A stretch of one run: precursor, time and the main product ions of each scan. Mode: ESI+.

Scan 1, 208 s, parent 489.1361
> 30 %: 189.013; 207.024; 225.032; 243.043
10–30 %: 102.064; 105.020; 124.081; 133.060; 134.061; 137.060; 138.999; 139.048; 173.051; 183.069; 197.084; 207.058; 208.028; 226.041; 241.059; 266.161; 295.180; 315.078; 338.113; 339.083; 341.107; 357.081; 375.094; 379.112

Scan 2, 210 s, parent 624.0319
> 30 %: 622.029
10–30 %: 540.004
≤ 10 %: 477.987

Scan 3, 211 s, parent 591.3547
> 30 %: 133.085; 177.111
10–30 %: 102.068; 124.081; 129.102; 137.005; 137.063; 139.006; 144.081; 146.095; 152.055; 160.043; 160.081; 164.099; 166.089; 184.072; 199.093; 205.766; 207.100; 221.137; 233.070; 251.079; 262.058; 366.264; 418.213; 429.104; 540.961; 570.301

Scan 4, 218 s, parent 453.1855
> 30 %: 453.186
10–30 %: 154.998; 170.999; 241.989; 264.141; 359.240
≤ 10 %: 100.933; 105.072; 107.052; 120.080; 120.901; 123.043; 127.983; 153.052; 166.099; 175.136; 192.043; 205.083; 207.143; 231.167; 256.136; 266.041; 279.165; 288.092; 298.099; 319.115; 429.039; 438.743

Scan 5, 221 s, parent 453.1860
> 30 %: 453.186
≤ 10 %: 102.054; 115.074; 133.065; 138.084; 139.009; 139.042; 152.055; 154.946; 166.055; 167.079; 182.894; 184.027; 191.088; 207.140; 208.034; 210.051; 219.049; 225.019; 237.150; 247.171; 248.066; 249.147; 261.106; 265.104; 285.124; 301.210; 335.163

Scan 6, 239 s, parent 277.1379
> 30 %: 277.136
10–30 %: 149.023
≤ 10 %: 105.065; 123.115; 124.063; 131.035; 133.059; 138.067; 139.014; 145.031; 159.079; 161.008; 163.030; 165.895; 168.987; 177.084; 180.003; 184.924; 185.043; 197.115; 199.062; 207.030; 221.077; 227.022; 228.027; 229.105; 249.110; 270.996

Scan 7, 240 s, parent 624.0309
> 30 %: 622.028
10–30 %: 540.004
≤ 10 %: 393.969; 477.987

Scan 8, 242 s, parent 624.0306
> 30 %: 622.028
10–30 %: 540.004
≤ 10 %: 477.987

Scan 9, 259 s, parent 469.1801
> 30 %: 469.181
10–30 %: 105.846; 133.065; 169.141; 171.080; 193.041; 235.129; 242.045; 251.935; 279.064; 281.168; 367.141; 371.222; 378.965; 412.226
≤ 10 %: 109.104; 121.095; 160.113; 193.011; 205.068; 231.139; 297.980; 313.202; 329.994; 335.177; 405.050; 433.774; 467.293

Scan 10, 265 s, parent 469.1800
> 30 %: 133.065; 134.064; 319.111; 469.180
10–30 %: 136.078; 141.025; 147.108; 149.138; 151.074; 164.076; 169.045; 179.110; 182.088; 189.019; 209.076; 235.135; 246.977; 254.119; 257.106; 259.068; 263.153; 271.171; 272.926; 291.137; 307.180; 319.155; 400.713; 467.207

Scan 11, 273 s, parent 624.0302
> 30 %: 622.028
10–30 %: 540.004
≤ 10 %: 477.987

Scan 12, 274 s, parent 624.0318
> 30 %: 622.028
10–30 %: 540.004
≤ 10 %: 477.987

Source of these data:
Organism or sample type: Homo sapiens
Acquired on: maXis
Method: organic extract, maXis
Material: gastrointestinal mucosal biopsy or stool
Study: Human dataset
Tags: Human, Gastrointestinal tract
